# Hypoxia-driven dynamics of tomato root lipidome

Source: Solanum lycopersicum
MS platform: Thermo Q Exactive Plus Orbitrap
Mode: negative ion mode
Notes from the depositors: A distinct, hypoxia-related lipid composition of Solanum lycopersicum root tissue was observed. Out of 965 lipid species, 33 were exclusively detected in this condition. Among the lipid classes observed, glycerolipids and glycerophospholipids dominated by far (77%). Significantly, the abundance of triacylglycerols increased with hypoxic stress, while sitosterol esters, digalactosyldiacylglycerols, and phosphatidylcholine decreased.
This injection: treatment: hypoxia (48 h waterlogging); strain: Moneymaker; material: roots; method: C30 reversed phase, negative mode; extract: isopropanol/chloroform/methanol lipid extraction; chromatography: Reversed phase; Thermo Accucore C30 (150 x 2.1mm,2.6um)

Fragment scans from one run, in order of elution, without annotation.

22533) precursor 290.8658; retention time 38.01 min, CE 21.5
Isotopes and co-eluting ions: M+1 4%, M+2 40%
high: 258.8758
mid: 164.8881
low: 290.8665; 258.9042

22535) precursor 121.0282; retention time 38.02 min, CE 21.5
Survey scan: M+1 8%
high: 121.0281
low: 100.1381; 94.0284; 57.0539; 56.0435; 50.9174

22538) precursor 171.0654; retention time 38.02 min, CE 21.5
high: 171.0651; 127.0752; 112.9842; 76.9561; 74.9604
mid: 127.1114; 127.0391; 120.0457; 111.0794; 109.0645; 102.9554; 68.9940

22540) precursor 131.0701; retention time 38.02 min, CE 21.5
high: 131.0702; 87.0437; 85.0644
mid: 113.9250; 84.9940

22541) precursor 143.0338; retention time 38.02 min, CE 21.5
high: 143.0346; 99.0441

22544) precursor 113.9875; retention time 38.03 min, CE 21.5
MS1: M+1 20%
high: 69.9976; 68.9942
mid: 113.9876; 59.0487
low: 57.0329

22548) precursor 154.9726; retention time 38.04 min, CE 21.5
high: 112.9842; 68.9943; 60.9856
mid: 58.9899
low: 154.9728; 71.0085

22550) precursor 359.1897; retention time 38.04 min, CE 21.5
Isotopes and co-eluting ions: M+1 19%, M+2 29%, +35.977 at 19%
high: 359.1844; 295.1791; 233.1655; 170.9829; 112.9842; 71.0624; 71.0582; 58.9049

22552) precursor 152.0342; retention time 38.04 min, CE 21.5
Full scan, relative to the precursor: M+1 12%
high: 152.0342
mid: 108.0438
low: 122.0364; 109.0282

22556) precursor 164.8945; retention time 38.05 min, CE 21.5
high: 164.8952; 121.0282
mid: 70.8829
low: 149.0085; 137.1435; 121.0645; 77.9583; 70.8871

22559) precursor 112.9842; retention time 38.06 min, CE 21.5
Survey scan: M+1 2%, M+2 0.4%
high: 68.9942
mid: 112.9842

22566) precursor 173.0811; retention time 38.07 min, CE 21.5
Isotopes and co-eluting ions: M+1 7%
high: 173.0809; 111.0801
mid: 156.8936; 129.0908; 112.9842; 59.0122
low: 155.8862; 145.0861; 144.9829; 129.0541; 127.1113; 112.0831; 78.9531; 76.9574
